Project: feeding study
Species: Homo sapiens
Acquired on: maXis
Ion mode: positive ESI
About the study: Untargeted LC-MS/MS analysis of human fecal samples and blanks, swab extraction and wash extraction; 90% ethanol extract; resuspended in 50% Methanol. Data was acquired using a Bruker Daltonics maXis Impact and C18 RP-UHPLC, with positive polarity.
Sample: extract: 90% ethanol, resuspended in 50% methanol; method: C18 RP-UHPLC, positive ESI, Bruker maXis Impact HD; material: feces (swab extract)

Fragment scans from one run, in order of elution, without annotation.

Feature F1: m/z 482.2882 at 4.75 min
mass:73.0309; h:17
mass:89.0624; h:72
mass:102.0702; h:26
mass:124.0837; h:28
mass:133.0892; h:100
mass:144.0807; h:16
mass:146.0978; h:10
mass:177.1161; h:48
mass:221.1434; h:12
mass:437.2455; h:11

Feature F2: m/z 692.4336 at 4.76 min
mass:87.0468; h:11
mass:89.0624; h:78
mass:102.0695; h:15
mass:124.0837; h:23
mass:133.0891; h:100
mass:144.0804; h:13
mass:146.0992; h:11
mass:175.1017; h:10
mass:177.1160; h:45
mass:221.1426; h:11

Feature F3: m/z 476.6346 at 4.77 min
mass:73.0308; h:37
mass:80.0572; h:19
mass:87.0465; h:15
mass:89.0622; h:100
mass:102.0701; h:37
mass:124.0836; h:24
mass:133.0891; h:87
mass:134.0920; h:7
mass:146.0967; h:8
mass:177.1159; h:29

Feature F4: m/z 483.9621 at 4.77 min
mass:73.0312; h:12
mass:87.0472; h:13
mass:89.0624; h:79
mass:102.0697; h:20
mass:124.0840; h:20
mass:133.0892; h:100
mass:144.0799; h:11
mass:177.1164; h:43
mass:393.2181; h:10
mass:481.2731; h:11

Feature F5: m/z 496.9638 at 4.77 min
mass:73.0307; h:11
mass:87.0465; h:10
mass:89.0624; h:78
mass:102.0708; h:13
mass:124.0843; h:18
mass:133.0894; h:100
mass:144.0807; h:28
mass:166.0936; h:15
mass:177.1162; h:53
mass:221.1437; h:15

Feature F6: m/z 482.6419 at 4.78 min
mass:73.0312; h:22
mass:80.0568; h:10
mass:87.0468; h:18
mass:89.0625; h:91
mass:102.0700; h:25
mass:124.0837; h:19
mass:133.0889; h:100
mass:177.1166; h:36
mass:319.2332; h:16
mass:437.2450; h:11

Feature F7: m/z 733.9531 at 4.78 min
mass:89.0624; h:55
mass:102.0708; h:14
mass:124.0832; h:14
mass:133.0892; h:100
mass:144.0805; h:21
mass:146.0972; h:10
mass:155.1024; h:11
mass:166.0942; h:13
mass:177.1159; h:43
mass:221.1425; h:11

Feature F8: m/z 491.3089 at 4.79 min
mass:73.0307; h:32
mass:80.0564; h:20
mass:87.0463; h:14
mass:89.0620; h:100
mass:102.0701; h:36
mass:124.0835; h:24
mass:133.0886; h:93
mass:134.0926; h:7
mass:146.0970; h:7
mass:177.1161; h:33

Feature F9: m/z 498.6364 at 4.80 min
mass:73.0305; h:17
mass:80.0566; h:13
mass:87.0464; h:14
mass:89.0620; h:93
mass:102.0701; h:32
mass:124.0839; h:28
mass:133.0888; h:100
mass:144.0802; h:18
mass:177.1156; h:43
mass:437.2468; h:12

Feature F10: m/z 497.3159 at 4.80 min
mass:73.0305; h:12
mass:80.0564; h:10
mass:87.0467; h:11
mass:89.0620; h:88
mass:102.0696; h:32
mass:124.0830; h:25
mass:133.0889; h:100
mass:144.0790; h:15
mass:177.1158; h:41
mass:393.2177; h:12

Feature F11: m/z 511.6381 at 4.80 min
mass:80.0566; h:10
mass:89.0621; h:71
mass:102.0702; h:23
mass:124.0834; h:21
mass:133.0889; h:100
mass:144.0797; h:21
mass:146.0972; h:11
mass:166.0931; h:12
mass:177.1161; h:55
mass:221.1428; h:11

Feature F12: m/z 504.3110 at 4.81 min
mass:73.0307; h:27
mass:80.0566; h:14
mass:87.0463; h:12
mass:89.0620; h:76
mass:102.0703; h:32
mass:124.0832; h:26
mass:133.0887; h:100
mass:146.0966; h:11
mass:177.1157; h:35
mass:221.1417; h:7

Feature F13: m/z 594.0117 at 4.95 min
mass:73.0276; h:15
mass:80.0533; h:13
mass:87.0427; h:13
mass:89.0583; h:70
mass:102.0657; h:29
mass:124.0781; h:29
mass:133.0832; h:100
mass:144.0741; h:11
mass:146.0906; h:11
mass:177.1083; h:41

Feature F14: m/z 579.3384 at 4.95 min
mass:73.0271; h:15
mass:80.0534; h:15
mass:87.0427; h:10
mass:89.0583; h:73
mass:102.0656; h:40
mass:124.0782; h:34
mass:133.0831; h:100
mass:146.0901; h:13
mass:155.0962; h:8
mass:177.1085; h:33

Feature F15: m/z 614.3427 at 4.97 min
mass:89.0583; h:59
mass:102.0656; h:16
mass:124.0783; h:19
mass:133.0833; h:100
mass:144.0739; h:29
mass:146.0905; h:10
mass:166.0865; h:23
mass:177.1086; h:56
mass:188.0990; h:12
mass:221.1337; h:16

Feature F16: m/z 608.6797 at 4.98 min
mass:73.0266; h:15
mass:80.0522; h:15
mass:87.0416; h:15
mass:89.0572; h:78
mass:102.0645; h:35
mass:124.0765; h:34
mass:133.0814; h:100
mass:146.0888; h:12
mass:177.1062; h:40
mass:180.0953; h:10

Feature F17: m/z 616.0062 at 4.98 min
mass:87.0414; h:11
mass:89.0571; h:67
mass:102.0644; h:22
mass:124.0767; h:26
mass:133.0816; h:100
mass:144.0721; h:26
mass:146.0887; h:13
mass:166.0847; h:14
mass:177.1059; h:56
mass:221.1308; h:14

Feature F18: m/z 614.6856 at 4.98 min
mass:87.0414; h:12
mass:89.0570; h:69
mass:102.0642; h:20
mass:124.0764; h:24
mass:133.0813; h:100
mass:144.0718; h:21
mass:146.0887; h:12
mass:166.0848; h:14
mass:177.1059; h:49
mass:221.1307; h:13

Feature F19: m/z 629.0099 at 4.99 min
mass:89.0570; h:60
mass:102.0644; h:20
mass:124.0764; h:19
mass:133.0814; h:100
mass:144.0721; h:26
mass:146.0890; h:11
mass:166.0845; h:19
mass:177.1061; h:57
mass:188.0966; h:11
mass:221.1301; h:15

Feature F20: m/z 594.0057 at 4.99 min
mass:73.0266; h:16
mass:80.0526; h:14
mass:87.0413; h:14
mass:89.0571; h:80
mass:102.0640; h:31
mass:124.0769; h:27
mass:133.0813; h:100
mass:144.0725; h:15
mass:146.0885; h:15
mass:177.1054; h:52

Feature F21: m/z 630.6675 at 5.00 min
mass:87.0396; h:13
mass:89.0551; h:78
mass:102.0621; h:24
mass:124.0738; h:24
mass:133.0785; h:100
mass:144.0689; h:23
mass:146.0857; h:13
mass:166.0804; h:16
mass:177.1021; h:57
mass:221.1260; h:14

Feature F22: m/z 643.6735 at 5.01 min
mass:89.0552; h:60
mass:102.0620; h:20
mass:124.0736; h:19
mass:133.0786; h:100
mass:144.0689; h:28
mass:146.0860; h:12
mass:166.0808; h:23
mass:177.1023; h:57
mass:188.0924; h:12
mass:221.1263; h:16

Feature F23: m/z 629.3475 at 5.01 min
mass:80.0504; h:12
mass:89.0554; h:72
mass:102.0621; h:26
mass:124.0739; h:24
mass:133.0786; h:100
mass:144.0688; h:24
mass:146.0857; h:14
mass:166.0802; h:16
mass:177.1027; h:51
mass:221.1261; h:13

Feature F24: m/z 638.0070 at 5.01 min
mass:80.0506; h:13
mass:87.0396; h:12
mass:89.0552; h:63
mass:102.0622; h:30
mass:124.0739; h:28
mass:133.0787; h:100
mass:144.0689; h:10
mass:146.0856; h:13
mass:155.0902; h:11
mass:177.1022; h:41

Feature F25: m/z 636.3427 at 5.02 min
mass:73.0248; h:13
mass:80.0504; h:14
mass:87.0397; h:12
mass:89.0553; h:64
mass:102.0621; h:31
mass:124.0737; h:27
mass:133.0786; h:100
mass:146.0855; h:13
mass:155.0904; h:10
mass:177.1022; h:38

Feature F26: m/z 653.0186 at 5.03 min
mass:73.0243; h:11
mass:87.0389; h:12
mass:89.0545; h:63
mass:102.0613; h:27
mass:124.0728; h:29
mass:133.0774; h:100
mass:144.0681; h:13
mass:146.0842; h:12
mass:155.0891; h:11
mass:177.1007; h:43

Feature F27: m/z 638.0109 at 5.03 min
mass:73.0243; h:14
mass:80.0496; h:11
mass:87.0388; h:13
mass:89.0544; h:66
mass:102.0614; h:34
mass:124.0727; h:31
mass:133.0774; h:100
mass:146.0848; h:15
mass:155.0893; h:10
mass:177.1007; h:39

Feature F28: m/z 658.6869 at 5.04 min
mass:89.0545; h:67
mass:102.0615; h:21
mass:124.0726; h:23
mass:133.0774; h:100
mass:144.0678; h:32
mass:146.0845; h:13
mass:155.0885; h:11
mass:166.0795; h:19
mass:177.1007; h:61
mass:221.1238; h:17

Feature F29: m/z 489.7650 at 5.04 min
mass:73.0243; h:35
mass:80.0498; h:24
mass:87.0391; h:20
mass:89.0544; h:98
mass:102.0612; h:42
mass:124.0731; h:25
mass:133.0774; h:100
mass:134.0810; h:9
mass:146.0847; h:12
mass:177.1004; h:38

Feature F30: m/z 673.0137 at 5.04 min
mass:89.0544; h:56
mass:102.0613; h:17
mass:124.0726; h:21
mass:133.0773; h:100
mass:144.0676; h:30
mass:146.0844; h:11
mass:166.0791; h:20
mass:177.1005; h:55
mass:188.0909; h:13
mass:221.1239; h:18

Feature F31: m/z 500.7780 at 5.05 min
mass:73.0253; h:39
mass:80.0508; h:19
mass:87.0400; h:17
mass:89.0556; h:100
mass:102.0626; h:39
mass:124.0744; h:28
mass:133.0792; h:85
mass:146.0874; h:10
mass:177.1031; h:34
mass:261.0958; h:55

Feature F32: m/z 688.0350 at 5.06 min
mass:89.0555; h:55
mass:102.0629; h:15
mass:124.0745; h:15
mass:133.0791; h:100
mass:144.0694; h:30
mass:146.0864; h:13
mass:166.0817; h:27
mass:177.1030; h:57
mass:188.0932; h:15
mass:221.1268; h:16

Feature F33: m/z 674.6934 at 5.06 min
mass:89.0555; h:58
mass:102.0628; h:22
mass:124.0744; h:19
mass:133.0791; h:100
mass:144.0696; h:27
mass:146.0859; h:14
mass:155.0914; h:11
mass:166.0813; h:20
mass:177.1029; h:50
mass:221.1265; h:13

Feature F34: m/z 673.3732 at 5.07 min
mass:87.0397; h:12
mass:89.0554; h:64
mass:102.0621; h:18
mass:124.0742; h:26
mass:133.0790; h:100
mass:144.0699; h:20
mass:146.0864; h:13
mass:166.0816; h:21
mass:177.1030; h:48
mass:221.1275; h:15

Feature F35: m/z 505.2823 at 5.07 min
mass:73.0254; h:26
mass:80.0516; h:17
mass:89.0555; h:100
mass:102.0621; h:40
mass:124.0742; h:29
mass:133.0793; h:89
mass:144.0693; h:17
mass:146.0865; h:14
mass:177.1029; h:46
mass:261.0970; h:37

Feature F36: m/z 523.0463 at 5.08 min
mass:73.0261; h:32
mass:80.0518; h:20
mass:87.0411; h:15
mass:89.0568; h:90
mass:102.0639; h:35
mass:124.0759; h:28
mass:133.0808; h:100
mass:144.0711; h:8
mass:146.0880; h:11
mass:177.1052; h:40

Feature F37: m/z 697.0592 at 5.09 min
mass:87.0412; h:11
mass:89.0567; h:59
mass:102.0639; h:28
mass:124.0761; h:29
mass:133.0808; h:100
mass:144.0713; h:12
mass:146.0881; h:15
mass:155.0931; h:11
mass:166.0834; h:10
mass:177.1051; h:44

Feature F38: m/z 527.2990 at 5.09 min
mass:73.0265; h:21
mass:80.0517; h:12
mass:87.0412; h:14
mass:89.0566; h:75
mass:102.0638; h:28
mass:124.0758; h:31
mass:133.0808; h:100
mass:144.0707; h:13
mass:146.0889; h:12
mass:177.1053; h:38

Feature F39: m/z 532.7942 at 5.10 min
mass:73.0263; h:31
mass:80.0517; h:19
mass:87.0412; h:19
mass:89.0567; h:96
mass:102.0639; h:36
mass:124.0760; h:31
mass:133.0807; h:100
mass:144.0712; h:9
mass:146.0881; h:12
mass:177.1052; h:38

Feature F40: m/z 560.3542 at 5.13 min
mass:73.0309; h:20
mass:80.0569; h:15
mass:87.0466; h:15
mass:89.0622; h:81
mass:102.0702; h:33
mass:124.0839; h:31
mass:133.0892; h:100
mass:144.0803; h:18
mass:146.0972; h:15
mass:177.1164; h:47

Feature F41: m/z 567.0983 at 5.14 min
mass:73.0309; h:19
mass:80.0572; h:13
mass:87.0466; h:14
mass:89.0624; h:74
mass:102.0703; h:33
mass:124.0838; h:32
mass:133.0892; h:100
mass:144.0802; h:12
mass:146.0970; h:14
mass:177.1165; h:44

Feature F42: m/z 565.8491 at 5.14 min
mass:73.0309; h:25
mass:80.0570; h:16
mass:87.0467; h:15
mass:89.0624; h:81
mass:102.0705; h:38
mass:124.0838; h:31
mass:133.0893; h:100
mass:144.0806; h:10
mass:146.0974; h:14
mass:177.1165; h:38

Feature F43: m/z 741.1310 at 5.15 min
mass:89.0623; h:52
mass:102.0708; h:26
mass:124.0835; h:26
mass:133.0892; h:100
mass:144.0806; h:16
mass:146.0975; h:12
mass:155.1029; h:11
mass:166.0937; h:10
mass:177.1163; h:42
mass:221.1434; h:10

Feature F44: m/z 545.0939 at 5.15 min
mass:73.0307; h:26
mass:80.0567; h:17
mass:87.0468; h:16
mass:89.0622; h:93
mass:102.0703; h:38
mass:124.0837; h:34
mass:133.0893; h:100
mass:144.0798; h:13
mass:146.0977; h:13
mass:177.1161; h:47

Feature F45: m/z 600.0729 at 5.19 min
mass:73.0243; h:20
mass:80.0498; h:13
mass:87.0388; h:15
mass:89.0543; h:73
mass:102.0611; h:32
mass:124.0727; h:31
mass:133.0773; h:100
mass:144.0676; h:10
mass:146.0843; h:14
mass:177.1007; h:40

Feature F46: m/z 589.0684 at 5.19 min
mass:73.0243; h:20
mass:80.0496; h:16
mass:87.0389; h:14
mass:89.0543; h:71
mass:102.0611; h:34
mass:124.0726; h:33
mass:133.0773; h:100
mass:144.0677; h:10
mass:146.0844; h:16
mass:177.1003; h:40

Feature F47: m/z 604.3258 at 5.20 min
mass:73.0242; h:15
mass:87.0389; h:13
mass:89.0543; h:71
mass:102.0612; h:30
mass:124.0725; h:32
mass:133.0773; h:100
mass:144.0677; h:19
mass:146.0840; h:16
mass:166.0788; h:13
mass:177.1007; h:49

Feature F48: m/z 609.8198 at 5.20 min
mass:73.0244; h:19
mass:80.0499; h:15
mass:87.0389; h:15
mass:89.0543; h:75
mass:102.0613; h:36
mass:124.0726; h:33
mass:133.0773; h:100
mass:144.0676; h:11
mass:146.0840; h:16
mass:177.1006; h:44

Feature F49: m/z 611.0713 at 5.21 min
mass:73.0232; h:21
mass:80.0487; h:19
mass:87.0378; h:17
mass:89.0531; h:81
mass:102.0597; h:37
mass:124.0708; h:36
mass:133.0754; h:100
mass:144.0657; h:9
mass:146.0825; h:14
mass:177.0981; h:40

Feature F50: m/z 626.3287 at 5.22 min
mass:73.0234; h:12
mass:87.0378; h:13
mass:89.0531; h:68
mass:102.0597; h:28
mass:124.0709; h:29
mass:133.0755; h:100
mass:144.0654; h:20
mass:146.0820; h:17
mass:177.0981; h:47
mass:221.1209; h:13

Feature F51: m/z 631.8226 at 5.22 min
mass:73.0234; h:16
mass:80.0487; h:13
mass:87.0378; h:13
mass:89.0532; h:68
mass:102.0599; h:30
mass:124.0712; h:31
mass:133.0755; h:100
mass:144.0654; h:14
mass:146.0823; h:15
mass:177.0983; h:45

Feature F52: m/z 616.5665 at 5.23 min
mass:73.0233; h:15
mass:80.0488; h:15
mass:87.0376; h:13
mass:89.0531; h:73
mass:102.0599; h:34
mass:124.0709; h:30
mass:133.0756; h:100
mass:144.0652; h:18
mass:146.0824; h:16
mass:177.0980; h:45

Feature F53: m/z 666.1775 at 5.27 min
mass:73.0319; h:17
mass:80.0581; h:12
mass:87.0479; h:16
mass:89.0636; h:69
mass:102.0717; h:33
mass:124.0854; h:34
mass:133.0910; h:100
mass:146.0993; h:18
mass:155.1049; h:11
mass:177.1189; h:43

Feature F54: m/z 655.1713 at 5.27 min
mass:73.0317; h:15
mass:80.0578; h:16
mass:87.0478; h:15
mass:89.0635; h:69
mass:102.0717; h:38
mass:124.0856; h:40
mass:133.0910; h:100
mass:146.0991; h:18
mass:155.1047; h:11
mass:177.1187; h:42

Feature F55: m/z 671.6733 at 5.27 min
mass:73.0317; h:14
mass:80.0581; h:13
mass:87.0477; h:14
mass:89.0635; h:66
mass:102.0716; h:32
mass:124.0854; h:31
mass:133.0910; h:100
mass:144.0823; h:16
mass:146.0993; h:16
mass:177.1186; h:47

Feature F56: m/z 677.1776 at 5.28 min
mass:73.0318; h:13
mass:80.0581; h:11
mass:87.0479; h:13
mass:89.0635; h:59
mass:102.0716; h:33
mass:124.0854; h:33
mass:133.0910; h:100
mass:146.0993; h:18
mass:155.1047; h:12
mass:177.1187; h:44

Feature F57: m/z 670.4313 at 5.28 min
mass:73.0318; h:13
mass:87.0478; h:13
mass:89.0635; h:69
mass:102.0716; h:32
mass:124.0854; h:34
mass:133.0910; h:100
mass:144.0824; h:16
mass:146.0993; h:17
mass:166.0958; h:12
mass:177.1188; h:48

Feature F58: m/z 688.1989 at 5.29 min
mass:73.0326; h:15
mass:80.0590; h:13
mass:87.0487; h:16
mass:89.0644; h:65
mass:102.0729; h:33
mass:124.0867; h:33
mass:133.0924; h:100
mass:146.1008; h:17
mass:155.1064; h:12
mass:177.1205; h:43

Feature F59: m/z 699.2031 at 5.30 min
mass:73.0326; h:12
mass:80.0589; h:11
mass:87.0487; h:14
mass:89.0644; h:59
mass:102.0728; h:31
mass:124.0867; h:35
mass:133.0923; h:100
mass:146.1008; h:20
mass:155.1064; h:13
mass:177.1206; h:46

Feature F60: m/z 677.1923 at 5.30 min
mass:73.0326; h:15
mass:80.0589; h:14
mass:87.0488; h:13
mass:89.0645; h:66
mass:102.0728; h:32
mass:124.0867; h:35
mass:133.0923; h:100
mass:146.1010; h:17
mass:155.1068; h:12
mass:177.1205; h:38

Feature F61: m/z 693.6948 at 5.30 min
mass:73.0326; h:14
mass:80.0591; h:12
mass:87.0485; h:16
mass:89.0645; h:65
mass:102.0727; h:33
mass:124.0866; h:32
mass:133.0923; h:100
mass:144.0837; h:12
mass:146.1006; h:18
mass:177.1206; h:44

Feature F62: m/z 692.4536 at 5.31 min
mass:73.0325; h:13
mass:80.0587; h:12
mass:87.0489; h:15
mass:89.0644; h:66
mass:102.0728; h:33
mass:124.0866; h:32
mass:133.0923; h:100
mass:144.0841; h:12
mass:146.1008; h:19
mass:177.1207; h:49

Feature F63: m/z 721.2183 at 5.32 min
mass:73.0325; h:12
mass:80.0587; h:11
mass:87.0486; h:14
mass:89.0643; h:61
mass:102.0725; h:31
mass:124.0865; h:35
mass:133.0921; h:100
mass:146.1005; h:19
mass:155.1062; h:13
mass:177.1202; h:46

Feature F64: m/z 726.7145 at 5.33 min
mass:73.0326; h:11
mass:80.0586; h:11
mass:87.0485; h:14
mass:89.0642; h:63
mass:102.0724; h:29
mass:124.0865; h:33
mass:133.0920; h:100
mass:146.1004; h:17
mass:155.1060; h:11
mass:177.1203; h:45

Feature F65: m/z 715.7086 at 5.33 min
mass:73.0326; h:12
mass:80.0588; h:14
mass:87.0486; h:15
mass:89.0642; h:66
mass:102.0724; h:34
mass:124.0863; h:34
mass:133.0920; h:100
mass:146.1004; h:18
mass:155.1061; h:11
mass:177.1202; h:42

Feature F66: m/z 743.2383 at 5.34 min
mass:73.0330; h:12
mass:80.0592; h:12
mass:87.0490; h:16
mass:89.0648; h:61
mass:102.0731; h:32
mass:124.0872; h:35
mass:133.0929; h:100
mass:146.1015; h:19
mass:155.1071; h:14
mass:177.1214; h:44

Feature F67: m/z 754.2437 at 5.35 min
mass:73.0330; h:10
mass:80.0592; h:10
mass:87.0491; h:13
mass:89.0648; h:53
mass:102.0732; h:30
mass:124.0872; h:35
mass:133.0929; h:100
mass:146.1015; h:20
mass:155.1071; h:15
mass:177.1213; h:44

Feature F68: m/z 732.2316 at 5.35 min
mass:73.0328; h:14
mass:80.0592; h:13
mass:87.0492; h:15
mass:89.0648; h:60
mass:102.0731; h:37
mass:124.0871; h:39
mass:133.0928; h:100
mass:146.1016; h:20
mass:155.1070; h:15
mass:177.1212; h:42

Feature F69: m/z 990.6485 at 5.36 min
mass:87.0489; h:14
mass:89.0649; h:50
mass:102.0728; h:17
mass:124.0872; h:22
mass:133.0928; h:100
mass:146.1013; h:16
mass:155.1070; h:15
mass:175.1052; h:10
mass:177.1214; h:53
mass:221.1497; h:16

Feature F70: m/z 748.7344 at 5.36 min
mass:73.0329; h:12
mass:80.0592; h:14
mass:87.0491; h:15
mass:89.0648; h:65
mass:102.0732; h:33
mass:124.0871; h:37
mass:133.0929; h:100
mass:146.1013; h:22
mass:155.1072; h:12
mass:177.1212; h:41

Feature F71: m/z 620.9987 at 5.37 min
mass:73.0318; h:22
mass:80.0580; h:18
mass:87.0478; h:17
mass:89.0635; h:73
mass:102.0716; h:40
mass:124.0854; h:38
mass:133.0909; h:100
mass:146.0992; h:17
mass:155.1048; h:11
mass:177.1186; h:36

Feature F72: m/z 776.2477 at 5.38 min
mass:73.0317; h:10
mass:80.0581; h:11
mass:87.0478; h:13
mass:89.0635; h:54
mass:102.0716; h:29
mass:124.0853; h:35
mass:133.0909; h:100
mass:146.0992; h:21
mass:155.1047; h:14
mass:177.1187; h:43

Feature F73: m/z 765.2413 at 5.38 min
mass:73.0318; h:11
mass:80.0580; h:12
mass:87.0477; h:14
mass:89.0635; h:56
mass:102.0716; h:33
mass:124.0854; h:38
mass:133.0909; h:100
mass:146.0991; h:20
mass:155.1049; h:14
mass:177.1186; h:42

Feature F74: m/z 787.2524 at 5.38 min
mass:73.0317; h:10
mass:87.0478; h:15
mass:89.0635; h:55
mass:102.0716; h:30
mass:124.0853; h:36
mass:133.0909; h:100
mass:146.0991; h:20
mass:155.1049; h:14
mass:177.1185; h:45
mass:221.1465; h:10

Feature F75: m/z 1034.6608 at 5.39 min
mass:87.0478; h:13
mass:89.0634; h:47
mass:102.0715; h:15
mass:124.0852; h:22
mass:133.0909; h:100
mass:146.0994; h:18
mass:155.1045; h:14
mass:175.1028; h:10
mass:177.1185; h:52
mass:221.1463; h:16

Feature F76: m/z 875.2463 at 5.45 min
mass:87.0413; h:15
mass:89.0569; h:52
mass:102.0642; h:25
mass:124.0762; h:31
mass:133.0811; h:100
mass:146.0885; h:22
mass:155.0933; h:14
mass:168.1008; h:9
mass:177.1056; h:48
mass:221.1301; h:11

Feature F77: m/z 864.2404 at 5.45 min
mass:87.0412; h:14
mass:89.0569; h:49
mass:102.0642; h:26
mass:124.0761; h:31
mass:133.0811; h:100
mass:146.0884; h:22
mass:155.0934; h:14
mass:168.1010; h:9
mass:177.1055; h:48
mass:221.1305; h:12

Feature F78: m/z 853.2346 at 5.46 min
mass:87.0414; h:14
mass:89.0569; h:53
mass:102.0642; h:26
mass:124.0760; h:37
mass:133.0811; h:100
mass:146.0887; h:21
mass:155.0933; h:14
mass:168.1008; h:9
mass:177.1058; h:47
mass:221.1296; h:10

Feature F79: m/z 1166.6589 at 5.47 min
mass:87.0411; h:13
mass:89.0568; h:45
mass:102.0641; h:11
mass:124.0763; h:15
mass:131.0657; h:11
mass:133.0812; h:100
mass:146.0883; h:14
mass:175.0898; h:11
mass:177.1056; h:55
mass:221.1301; h:17

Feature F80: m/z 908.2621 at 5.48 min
mass:87.0410; h:15
mass:89.0566; h:50
mass:102.0638; h:22
mass:124.0757; h:32
mass:131.0651; h:9
mass:133.0807; h:100
mass:146.0880; h:20
mass:155.0931; h:13
mass:177.1051; h:51
mass:221.1298; h:12

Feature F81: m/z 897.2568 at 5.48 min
mass:87.0409; h:14
mass:89.0567; h:50
mass:102.0638; h:22
mass:124.0758; h:30
mass:131.0648; h:9
mass:133.0808; h:100
mass:146.0882; h:22
mass:155.0930; h:14
mass:177.1051; h:48
mass:221.1294; h:12

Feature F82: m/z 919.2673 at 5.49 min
mass:87.0411; h:14
mass:89.0567; h:49
mass:102.0638; h:22
mass:124.0759; h:28
mass:133.0808; h:100
mass:146.0882; h:20
mass:155.0930; h:14
mass:168.1004; h:9
mass:177.1051; h:52
mass:221.1297; h:13

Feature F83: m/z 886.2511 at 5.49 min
mass:87.0413; h:13
mass:89.0567; h:50
mass:102.0639; h:24
mass:124.0760; h:33
mass:131.0654; h:9
mass:133.0808; h:100
mass:146.0880; h:22
mass:155.0930; h:12
mass:177.1052; h:45
mass:221.1291; h:11

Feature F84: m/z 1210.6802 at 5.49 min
mass:87.0412; h:14
mass:89.0567; h:44
mass:102.0637; h:10
mass:124.0759; h:13
mass:131.0651; h:11
mass:133.0808; h:100
mass:146.0880; h:13
mass:175.0891; h:13
mass:177.1054; h:53
mass:221.1292; h:17

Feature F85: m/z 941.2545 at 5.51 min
mass:87.0387; h:16
mass:89.0541; h:50
mass:102.0610; h:21
mass:124.0724; h:28
mass:133.0770; h:100
mass:146.0838; h:22
mass:155.0886; h:14
mass:168.0956; h:10
mass:177.1001; h:52
mass:221.1231; h:15

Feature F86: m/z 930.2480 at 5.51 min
mass:87.0386; h:13
mass:89.0540; h:50
mass:102.0612; h:23
mass:124.0725; h:32
mass:133.0771; h:100
mass:146.0842; h:21
mass:155.0884; h:13
mass:168.0954; h:9
mass:177.1001; h:51
mass:221.1232; h:13

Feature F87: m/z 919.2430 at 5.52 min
mass:87.0383; h:13
mass:89.0541; h:50
mass:102.0612; h:20
mass:124.0727; h:32
mass:133.0770; h:100
mass:146.0839; h:21
mass:155.0882; h:13
mass:168.0956; h:11
mass:177.1000; h:49
mass:221.1236; h:14

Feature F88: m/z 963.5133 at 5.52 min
mass:87.0386; h:14
mass:89.0541; h:51
mass:102.0610; h:19
mass:124.0724; h:25
mass:133.0770; h:100
mass:146.0840; h:19
mass:155.0887; h:10
mass:168.0958; h:10
mass:177.1003; h:50
mass:221.1232; h:14

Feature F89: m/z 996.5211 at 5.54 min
mass:87.0377; h:13
mass:89.0533; h:52
mass:102.0601; h:16
mass:124.0712; h:24
mass:133.0757; h:100
mass:144.0658; h:12
mass:146.0825; h:19
mass:166.0771; h:11
mass:177.0986; h:58
mass:221.1215; h:16

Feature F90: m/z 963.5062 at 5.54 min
mass:87.0376; h:15
mass:89.0533; h:52
mass:102.0600; h:18
mass:124.0712; h:33
mass:133.0758; h:100
mass:144.0655; h:13
mass:146.0824; h:23
mass:155.0870; h:12
mass:177.0986; h:51
mass:221.1213; h:16

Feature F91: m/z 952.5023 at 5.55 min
mass:87.0378; h:13
mass:89.0534; h:51
mass:102.0600; h:16
mass:124.0713; h:30
mass:133.0758; h:100
mass:144.0657; h:16
mass:146.0825; h:18
mass:155.0869; h:12
mass:177.0982; h:54
mass:221.1213; h:17

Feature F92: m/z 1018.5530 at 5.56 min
mass:87.0393; h:13
mass:89.0550; h:49
mass:102.0624; h:13
mass:124.0736; h:21
mass:133.0784; h:100
mass:144.0689; h:15
mass:146.0855; h:16
mass:166.0807; h:14
mass:177.1019; h:52
mass:221.1255; h:16

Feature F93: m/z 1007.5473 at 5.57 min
mass:87.0396; h:14
mass:89.0550; h:52
mass:102.0619; h:15
mass:124.0739; h:24
mass:133.0782; h:100
mass:144.0688; h:18
mass:146.0857; h:18
mass:166.0805; h:19
mass:177.1019; h:56
mass:221.1250; h:18

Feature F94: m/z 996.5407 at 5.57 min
mass:89.0551; h:42
mass:102.0615; h:14
mass:124.0736; h:23
mass:133.0785; h:100
mass:144.0695; h:17
mass:146.0860; h:15
mass:166.0802; h:22
mass:175.0847; h:13
mass:177.1024; h:52
mass:221.1257; h:18

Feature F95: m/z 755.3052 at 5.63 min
mass:87.0474; h:17
mass:89.0632; h:62
mass:102.0714; h:25
mass:124.0850; h:30
mass:133.0905; h:100
mass:144.0821; h:24
mass:146.0991; h:19
mass:166.0954; h:21
mass:177.1177; h:50
mass:188.1096; h:13

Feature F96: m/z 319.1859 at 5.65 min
mass:137.0950; h:14
mass:149.0943; h:13
mass:165.0895; h:100
mass:166.0929; h:7
mass:177.0897; h:10
mass:189.0887; h:14
mass:203.1044; h:25
mass:204.1083; h:6
mass:205.1193; h:8
mass:283.1681; h:15

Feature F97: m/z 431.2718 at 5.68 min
mass:145.0990; h:2
mass:199.1462; h:2
mass:355.2591; h:17
mass:356.2637; h:8
mass:357.2655; h:2
mass:393.2042; h:3
mass:411.2163; h:7
mass:412.2194; h:2
mass:429.2281; h:8
mass:431.2719; h:100

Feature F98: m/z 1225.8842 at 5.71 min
mass:355.2675; h:63
mass:356.2717; h:16
mass:373.2779; h:100
mass:374.2818; h:27
mass:375.2846; h:4
mass:391.2888; h:8
mass:799.5797; h:6
mass:800.5836; h:5
mass:817.5902; h:17
mass:818.5942; h:10

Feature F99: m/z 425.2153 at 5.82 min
mass:123.0820; h:9
mass:147.1172; h:11
mass:159.1169; h:11
mass:181.0838; h:11
mass:199.1482; h:14
mass:213.1660; h:11
mass:237.1099; h:11
mass:355.2638; h:100
mass:356.2664; h:38
mass:373.2712; h:12

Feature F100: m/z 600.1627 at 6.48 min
mass:266.0752; h:24
mass:278.0750; h:20
mass:294.0697; h:37
mass:337.1055; h:20
mass:410.1326; h:100
mass:411.1362; h:34
mass:412.1315; h:35
mass:422.1682; h:12
mass:454.1230; h:37
mass:456.1180; h:12

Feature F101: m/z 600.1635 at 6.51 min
mass:123.0429; h:13
mass:266.0747; h:23
mass:278.0745; h:19
mass:294.0718; h:25
mass:337.1067; h:60
mass:338.1112; h:15
mass:410.1329; h:100
mass:411.1362; h:26
mass:412.1317; h:32
mass:454.1216; h:34

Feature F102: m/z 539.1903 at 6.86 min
mass:123.0424; h:7
mass:165.0902; h:3
mass:177.0879; h:3
mass:193.0873; h:3
mass:195.0990; h:3
mass:237.1095; h:4
mass:295.1516; h:3
mass:497.3620; h:17
mass:498.3635; h:4
mass:539.1899; h:100

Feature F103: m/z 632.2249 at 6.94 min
mass:123.0424; h:22
mass:137.0594; h:18
mass:145.0652; h:29
mass:177.0913; h:100
mass:179.1071; h:27
mass:292.0901; h:34
mass:294.0890; h:15
mass:468.1725; h:72
mass:469.1775; h:22
mass:470.1736; h:25

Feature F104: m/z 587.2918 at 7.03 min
mass:123.0412; h:18
mass:137.0584; h:12
mass:180.1019; h:42
mass:197.0773; h:15
mass:209.0793; h:15
mass:299.1391; h:100
mass:300.1417; h:23
mass:301.1524; h:10
mass:303.1738; h:15
mass:464.2193; h:18

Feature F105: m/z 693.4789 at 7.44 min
mass:123.0416; h:3
mass:133.0870; h:2
mass:181.0851; h:3
mass:193.0847; h:3
mass:197.0803; h:3
mass:209.0790; h:4
mass:279.2331; h:7
mass:329.1600; h:3
mass:691.3934; h:2
mass:693.4790; h:100

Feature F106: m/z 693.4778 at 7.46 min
mass:123.0415; h:4
mass:123.0802; h:2
mass:137.0579; h:2
mass:197.0795; h:3
mass:211.0926; h:2
mass:237.1134; h:2
mass:279.2338; h:10
mass:280.2399; h:2
mass:387.2032; h:2
mass:693.4786; h:100

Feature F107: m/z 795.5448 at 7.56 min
mass:123.0418; h:3
mass:133.0880; h:2
mass:137.0566; h:2
mass:195.0990; h:2
mass:197.0768; h:3
mass:237.1156; h:2
mass:267.1225; h:2
mass:329.1561; h:2
mass:793.5000; h:2
mass:795.5463; h:100

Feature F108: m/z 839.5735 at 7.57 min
mass:123.0401; h:2
mass:133.0863; h:2
mass:181.0841; h:1
mass:195.0991; h:1
mass:197.0802; h:1
mass:209.0780; h:1
mass:211.0957; h:1
mass:237.1083; h:1
mass:267.1216; h:1
mass:839.5732; h:100

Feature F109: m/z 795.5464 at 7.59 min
mass:123.0422; h:1
mass:123.0803; h:1
mass:137.0583; h:1
mass:181.0843; h:1
mass:195.0977; h:1
mass:197.0791; h:1
mass:237.1112; h:1
mass:255.1194; h:1
mass:793.3807; h:1
mass:795.5465; h:100

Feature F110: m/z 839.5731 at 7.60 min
mass:123.0434; h:1
mass:133.0841; h:1
mass:177.1127; h:1
mass:179.1087; h:1
mass:181.0828; h:1
mass:197.0816; h:1
mass:209.0801; h:1
mass:211.0942; h:1
mass:837.4427; h:1
mass:839.5729; h:100

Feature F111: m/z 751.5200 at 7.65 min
mass:751.3875; h:1
mass:751.5196; h:100

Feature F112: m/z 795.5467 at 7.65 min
mass:123.0418; h:1
mass:133.0859; h:1
mass:209.0793; h:1
mass:795.5458; h:100

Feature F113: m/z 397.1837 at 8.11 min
mass:109.1014; h:34
mass:123.0416; h:36
mass:123.0812; h:37
mass:181.0845; h:27
mass:183.0630; h:27
mass:193.0840; h:27
mass:209.0790; h:100
mass:223.0928; h:29
mass:251.0872; h:28
mass:267.1219; h:42

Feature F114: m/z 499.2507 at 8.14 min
mass:123.0422; h:100
mass:137.0572; h:49
mass:181.0842; h:43
mass:209.0771; h:41
mass:223.0952; h:40
mass:235.1294; h:35
mass:237.1085; h:43
mass:255.1200; h:44
mass:267.1255; h:28
mass:497.2793; h:36

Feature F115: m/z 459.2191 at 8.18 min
mass:123.0408; h:12
mass:123.0812; h:10
mass:137.0579; h:8
mass:179.0671; h:8
mass:181.0835; h:8
mass:183.0653; h:7
mass:197.0785; h:7
mass:223.0927; h:8
mass:237.1091; h:7
mass:457.3481; h:100

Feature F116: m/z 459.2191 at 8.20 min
mass:123.0422; h:32
mass:123.0805; h:16
mass:137.0571; h:15
mass:165.0536; h:13
mass:165.0910; h:11
mass:181.0833; h:24
mass:183.0631; h:14
mass:197.0783; h:19
mass:255.1205; h:19
mass:457.3494; h:100

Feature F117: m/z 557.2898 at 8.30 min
mass:123.0424; h:61
mass:137.0578; h:53
mass:181.0839; h:54
mass:209.0791; h:53
mass:223.0951; h:42
mass:237.1088; h:62
mass:295.1534; h:57
mass:554.3680; h:100
mass:554.8707; h:74
mass:555.3795; h:58

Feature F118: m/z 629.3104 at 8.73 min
mass:123.0415; h:100
mass:181.0828; h:74
mass:193.0824; h:56
mass:195.0977; h:56
mass:197.0764; h:73
mass:209.0786; h:96
mass:255.1172; h:62
mass:267.1199; h:64
mass:311.1421; h:56
mass:329.1578; h:87
